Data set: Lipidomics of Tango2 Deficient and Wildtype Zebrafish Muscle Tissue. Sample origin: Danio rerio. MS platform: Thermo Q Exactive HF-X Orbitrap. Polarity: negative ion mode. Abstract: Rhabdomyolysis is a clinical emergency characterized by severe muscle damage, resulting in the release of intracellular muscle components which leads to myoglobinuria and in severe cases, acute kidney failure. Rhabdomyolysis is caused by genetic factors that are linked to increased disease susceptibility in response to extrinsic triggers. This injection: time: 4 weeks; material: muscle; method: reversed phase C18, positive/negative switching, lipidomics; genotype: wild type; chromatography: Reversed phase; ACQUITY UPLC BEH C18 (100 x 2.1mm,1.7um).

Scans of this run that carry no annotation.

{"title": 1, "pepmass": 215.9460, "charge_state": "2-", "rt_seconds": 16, "x": [122.8935,125.8725,126.8807,157.8627,170.8704,172.9924,219.3242], "rel_int": [2,100,7,29,4,1,1]}

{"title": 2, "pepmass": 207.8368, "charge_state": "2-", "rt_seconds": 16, "x": [61.9873,103.9192,118.9922,122.8935,125.8725,127.8696,157.8627,159.8596,162.8387,162.9822,163.8466,163.9858,207.8374,219.3083], "rel_int": [1,1,2,1,53,100,13,28,42,3,41,4,6,2]}

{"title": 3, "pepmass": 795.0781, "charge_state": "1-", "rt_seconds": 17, "x": [136.0801,193.8103,218.9918,219.0180,478.1721,795.0789], "rel_int": [30,34,61,100,32,87]}

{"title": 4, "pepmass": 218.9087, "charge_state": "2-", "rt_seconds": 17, "x": [60.5566,60.5597,61.9873,127.8695,128.8700,129.8665,142.8980,160.8416,170.9876,174.9896,175.0378,178.9928,184.8765,198.9823,198.9999,201.8346,201.8790,202.8866], "rel_int": [21,21,32,59,40,71,19,77,30,100,25,31,38,45,34,86,32,33]}

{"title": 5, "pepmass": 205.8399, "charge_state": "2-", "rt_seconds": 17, "x": [60.9210,118.9923,123.8770,125.8725,126.8805,157.8626,160.8417,161.8495,162.9823,205.8402,223.8401], "rel_int": [1,2,2,100,1,26,27,24,2,4,1]}

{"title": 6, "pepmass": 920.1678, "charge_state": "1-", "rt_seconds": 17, "x": [106.0142,215.9791,508.7792], "rel_int": [10,100,12]}

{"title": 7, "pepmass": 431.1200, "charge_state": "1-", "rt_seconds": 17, "x": [69.1000,121.9350,173.0577,187.0970,199.0375,215.9697,231.0103,231.0752,301.7000,390.9976,411.0053,431.1207], "rel_int": [6,6,44,5,73,56,8,100,11,10,20,9]}

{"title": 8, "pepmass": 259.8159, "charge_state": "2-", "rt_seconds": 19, "x": [60.6014,158.8461,160.8414,203.8321,217.8509,218.0507,221.8428,223.8397,259.8174], "rel_int": [2,1,1,1,2,5,100,60,3]}

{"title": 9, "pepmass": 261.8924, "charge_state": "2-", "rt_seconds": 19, "x": [60.9211,82.4556,99.9248,113.9600,117.5170,135.4891,153.8666,160.8417,168.1838,184.8756,197.2064,201.4797,202.8872,210.8926,219.8456,220.8534,223.8400,224.9079,225.7994,225.8365,228.9020,242.9187,243.8089,246.8694,261.8930,279.8562], "rel_int": [9,3,8,3,3,3,5,34,3,6,3,3,6,13,100,6,61,10,6,10,24,20,7,42,55,16]}

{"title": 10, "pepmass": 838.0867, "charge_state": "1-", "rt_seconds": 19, "x": [92.0388,215.7837,301.7035,310.1771,465.7651,776.1271], "rel_int": [9,100,20,12,10,12]}

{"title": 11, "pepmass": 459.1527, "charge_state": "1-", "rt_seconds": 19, "x": [68.0618,137.9993,219.0281,245.0911,245.1190,289.8579,454.5507,459.1526], "rel_int": [2,2,13,100,5,3,3,24]}

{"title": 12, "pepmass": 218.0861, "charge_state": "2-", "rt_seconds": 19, "x": [122.8939,124.8907,125.8724,127.8696,128.8777,159.8597,172.8681,172.8827,174.9898,181.8974], "rel_int": [1,1,2,100,7,28,4,1,2,6]}

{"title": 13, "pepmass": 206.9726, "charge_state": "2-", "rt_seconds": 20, "x": [75.0024,92.9947,99.9250,118.9923,125.8726,126.8726,127.8696,140.9949,157.8626,158.8646,159.8598,160.8657,162.8387,162.9826,163.8466,164.8952,166.9930,174.8605,178.9923,186.9995,206.9718,218.7566], "rel_int": [4,1,2,52,33,4,59,1,9,1,16,1,23,100,25,3,1,7,2,2,27,4]}

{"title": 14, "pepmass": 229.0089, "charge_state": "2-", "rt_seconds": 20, "x": [60.5755,60.9214,77.4902,80.9159,92.9946,99.9250,100.9250,105.8446,118.9579,125.8726,126.8805,136.2683,138.9650,157.8625,161.0019,163.9731,181.8974,182.9544,186.8742,188.9961,202.8874,204.8840,209.0032,218.7334,218.7655,218.7984,229.0100,246.9314], "rel_int": [1,1,1,30,2,4,3,1,1,10,2,1,1,3,1,1,10,3,2,2,4,3,2,3,2,1,100,2]}

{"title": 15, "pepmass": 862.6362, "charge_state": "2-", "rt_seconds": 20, "x": [60.9045,60.9075,63.4825,97.5149,102.2023,112.0921,213.0146,215.1031,216.6584], "rel_int": [14,8,6,7,7,7,12,100,6]}

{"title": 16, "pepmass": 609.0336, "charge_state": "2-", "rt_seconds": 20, "x": [60.5726,63.7026,64.7440,65.2230,76.6114,80.0056,83.0936,142.2172,208.0505,218.8767,228.7852,609.0333], "rel_int": [8,4,5,4,5,4,5,4,5,22,5,100]}

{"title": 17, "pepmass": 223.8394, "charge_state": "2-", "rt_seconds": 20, "x": [53.8535,55.1826,56.1115,60.5706,61.8308,61.9873,74.7407,84.2498,99.9249,123.9008,125.8992,143.8646,163.6464,164.8356,177.8370,178.8339,181.8980,186.8723,204.8825,205.8289,206.8806,218.8703,221.8418,223.8396,242.2450], "rel_int": [1,1,1,2,1,2,1,1,2,3,2,2,1,6,2,16,1,1,2,1,1,5,1,100,1]}

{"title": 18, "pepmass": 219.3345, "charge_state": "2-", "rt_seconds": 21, "x": [129.8666,160.8420,161.8564,174.9899,184.8763,201.8349,201.8803,202.8872,217.0280], "rel_int": [92,100,34,42,46,93,43,55,55]}

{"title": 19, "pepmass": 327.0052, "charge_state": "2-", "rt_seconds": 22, "x": [54.7751,60.9262,75.5584,82.0867,121.7944,202.1356,203.5368,237.1566,239.0152,278.9842,286.9929,307.0001,327.0056], "rel_int": [2,5,2,2,2,2,2,2,2,2,9,24,100]}

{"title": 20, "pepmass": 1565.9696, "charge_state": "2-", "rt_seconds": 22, "x": [121.9618,135.4214,148.7047,184.9637,219.0831,301.6999,1361.0270], "rel_int": [25,28,31,27,100,24,29]}

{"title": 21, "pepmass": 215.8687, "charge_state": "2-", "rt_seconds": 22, "x": [61.9873,122.8936,125.8725,126.8807,157.8626,170.8704,217.5078], "rel_int": [1,2,100,8,27,4,3]}

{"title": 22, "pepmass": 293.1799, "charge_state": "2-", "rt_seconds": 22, "x": [60.6227,60.6258,60.7188,64.8216,78.7114,92.9943,96.9592,103.9190,164.8363,217.4826,217.5078,252.9904,293.1798], "rel_int": [3,2,2,1,1,2,53,2,2,3,9,2,100]}

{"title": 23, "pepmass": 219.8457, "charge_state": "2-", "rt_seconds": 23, "x": [129.8665,160.8418,161.8568,184.8758,201.8350,201.8796,202.8876,219.8456], "rel_int": [2,2,1,1,2,1,2,100]}

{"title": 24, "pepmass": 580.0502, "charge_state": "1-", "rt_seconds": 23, "x": [202.8837,218.9401,265.9779,367.0356,441.5222,491.0471,497.2641,559.0391,560.0456,580.0504], "rel_int": [1,3,1,9,1,2,1,3,2,100]}

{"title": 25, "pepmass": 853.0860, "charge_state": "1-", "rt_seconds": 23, "x": [60.9164,60.9195,146.1245,165.1413,213.0143,301.7064,702.0066,853.0874], "rel_int": [24,14,13,13,12,34,23,100]}

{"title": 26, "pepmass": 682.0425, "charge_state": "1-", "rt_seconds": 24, "x": [54.0752,56.9547,60.9194,60.9227,76.0717,143.0106,163.0531,213.0146,229.0097,239.0090,318.1917,453.0336,650.0519,682.0436], "rel_int": [5,4,9,8,4,21,4,40,5,4,4,100,10,53]}

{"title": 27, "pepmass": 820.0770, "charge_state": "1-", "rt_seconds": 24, "x": [95.0511,117.0955,218.1295,325.6843,558.2151,820.0753], "rel_int": [17,16,76,21,19,100]}

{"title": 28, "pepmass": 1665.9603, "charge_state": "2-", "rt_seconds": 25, "x": [628.0397,675.5566,712.3823,1451.5079], "rel_int": [32,25,100,32]}

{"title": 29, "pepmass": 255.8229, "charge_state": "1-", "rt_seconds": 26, "x": [112.9848,217.8503,218.1474,219.8456,255.8228], "rel_int": [1,2,1,100,2]}

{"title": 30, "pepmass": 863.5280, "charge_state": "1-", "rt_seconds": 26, "x": [60.9221,168.0103,213.0131,305.6708,353.8269,397.2816,542.6328,640.8455,701.9727], "rel_int": [89,38,100,39,44,39,48,41,78]}

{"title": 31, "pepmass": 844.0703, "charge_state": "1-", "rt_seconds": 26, "x": [60.9271,64.9725,75.0884,173.9858,210.2578,566.4332,642.4756,709.1295], "rel_int": [59,25,25,24,28,28,28,100]}

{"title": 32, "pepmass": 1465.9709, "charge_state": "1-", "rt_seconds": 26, "x": [127.8891,219.0220,234.1534,697.3666], "rel_int": [20,100,27,27]}

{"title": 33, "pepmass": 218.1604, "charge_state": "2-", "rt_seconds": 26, "x": [60.5689,124.8908,127.8696,128.8778,159.8597,172.8674,174.9901,181.8970], "rel_int": [1,1,100,8,27,3,3,5]}

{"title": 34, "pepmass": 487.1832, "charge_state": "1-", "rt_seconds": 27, "x": [73.0398,85.0399,112.0757,160.8422,173.0581,259.1068,487.1853], "rel_int": [80,9,5,6,8,100,60]}

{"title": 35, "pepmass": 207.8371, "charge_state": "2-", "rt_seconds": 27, "x": [103.9192,118.9922,122.8933,125.8726,127.8696,157.8626,159.8597,162.8388,162.9824,163.8466,163.9864,207.8377,219.0842], "rel_int": [1,2,1,53,100,12,26,42,2,42,3,5,2]}

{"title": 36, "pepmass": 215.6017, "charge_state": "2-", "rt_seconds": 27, "x": [122.8935,123.9013,125.8725,126.8805,157.8626,170.8708,186.8979,194.9873,219.0846], "rel_int": [4,1,100,8,29,4,1,2,1]}

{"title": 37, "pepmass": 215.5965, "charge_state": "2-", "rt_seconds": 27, "x": [122.8935,125.8725,126.8804,157.8627,170.8706,186.8976,194.9873], "rel_int": [3,100,8,29,4,1,1]}

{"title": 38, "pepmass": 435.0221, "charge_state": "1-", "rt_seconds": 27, "x": [156.8109,179.9232,215.9392,222.1469,327.0049,347.0122,415.0143,435.0235], "rel_int": [1,1,6,1,2,2,2,100]}

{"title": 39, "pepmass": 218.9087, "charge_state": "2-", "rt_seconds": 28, "x": [60.9191,61.9872,61.9906,127.8693,128.8700,129.8671,160.8420,161.8570,170.9870,174.9898,175.0377,178.9923,184.8763,190.9917,198.9815,199.0003,201.8343,201.8799,202.8869,237.8568], "rel_int": [30,48,18,40,29,70,71,33,31,100,31,37,30,37,27,30,56,30,40,19]}

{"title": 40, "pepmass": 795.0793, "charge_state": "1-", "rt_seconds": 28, "x": [60.9203,60.9233,109.8705,123.9023,213.0147,701.9924,795.0867], "rel_int": [41,35,31,30,33,64,100]}

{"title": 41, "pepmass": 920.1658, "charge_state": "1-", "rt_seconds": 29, "x": [117.9571,123.9913,218.0000,289.2161,727.8065], "rel_int": [74,100,81,93,100]}

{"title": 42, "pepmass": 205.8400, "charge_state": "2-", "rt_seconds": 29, "x": [118.9922,123.8772,125.8726,126.8806,157.8627,160.8417,161.8496,162.9825,205.8403], "rel_int": [1,2,100,1,26,30,26,3,3]}

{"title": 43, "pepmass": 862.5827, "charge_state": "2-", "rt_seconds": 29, "x": [60.9184,81.1409,85.9715,131.7606,154.8892,173.9604,260.5399,300.1190,301.6535,367.4601,395.6806,435.0201,438.0456,702.4828,885.5571], "rel_int": [75,38,38,42,38,42,47,40,51,41,48,45,44,100,41]}

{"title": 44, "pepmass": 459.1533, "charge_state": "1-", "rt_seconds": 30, "x": [245.0630,245.0912,245.1190,459.1533], "rel_int": [5,100,5,37]}

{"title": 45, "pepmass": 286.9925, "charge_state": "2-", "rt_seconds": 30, "x": [50.4124,56.5253,57.2657,59.0241,60.9220,84.8593,94.9983,104.2341,155.7453,175.0582,194.3127,217.5982,218.6243,236.9961,247.0003,266.6115,266.9848,286.9927], "rel_int": [3,2,2,3,4,3,2,2,2,3,2,11,2,7,3,3,17,100]}

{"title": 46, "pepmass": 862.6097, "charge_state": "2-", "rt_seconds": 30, "x": [60.0763,60.9197,60.9227,64.7124,65.3262,94.8592,213.0147,214.7760,243.3498,301.6576,366.2735,366.3374,702.2237,860.2522], "rel_int": [32,65,41,28,33,32,77,33,27,100,31,31,52,34]}

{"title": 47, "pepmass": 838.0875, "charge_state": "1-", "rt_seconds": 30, "x": [60.9172,60.9207,169.9088,317.3595,620.9894,702.3515,838.0828], "rel_int": [71,80,35,41,40,69,100]}

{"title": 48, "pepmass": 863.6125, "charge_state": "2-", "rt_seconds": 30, "x": [60.9189,103.7297,178.5187,213.0151,234.3592,301.6590,367.0196,367.8086,509.3337,702.4429], "rel_int": [56,27,29,72,32,100,31,27,31,64]}

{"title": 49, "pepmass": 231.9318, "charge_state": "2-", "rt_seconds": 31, "x": [60.7385,84.9379,99.9250,100.9327,115.9200,116.9277,127.8696,128.8775,129.9362,134.0469,142.9436,143.9512,144.9230,147.9474,157.9306,159.0415,159.8602,160.0460,175.9418,181.8974,183.8940,185.9492,186.9183,186.9346,187.9418,204.8840,215.9567,215.9827], "rel_int": [10,12,49,32,35,36,100,17,25,14,18,24,16,7,8,7,28,11,62,48,14,10,8,19,34,24,13,47]}

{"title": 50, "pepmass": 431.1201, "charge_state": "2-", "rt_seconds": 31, "x": [60.4975,60.7353,60.9220,119.6124,135.5988,143.0495,151.0422,160.8412,165.7459,171.0559,173.0581,187.0986,199.0373,201.3960,214.0830,215.9351,215.9635,215.9965,231.0094,231.0750,301.6473,301.7138,390.9939,411.0038,431.1201], "rel_int": [5,7,8,6,6,5,6,9,6,6,44,6,76,6,6,5,33,10,9,100,8,6,10,18,23]}

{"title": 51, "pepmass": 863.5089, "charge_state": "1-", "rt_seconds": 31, "x": [82.1094,136.0017,177.7901,213.0147,218.9888,219.0145], "rel_int": [29,29,28,75,52,100]}
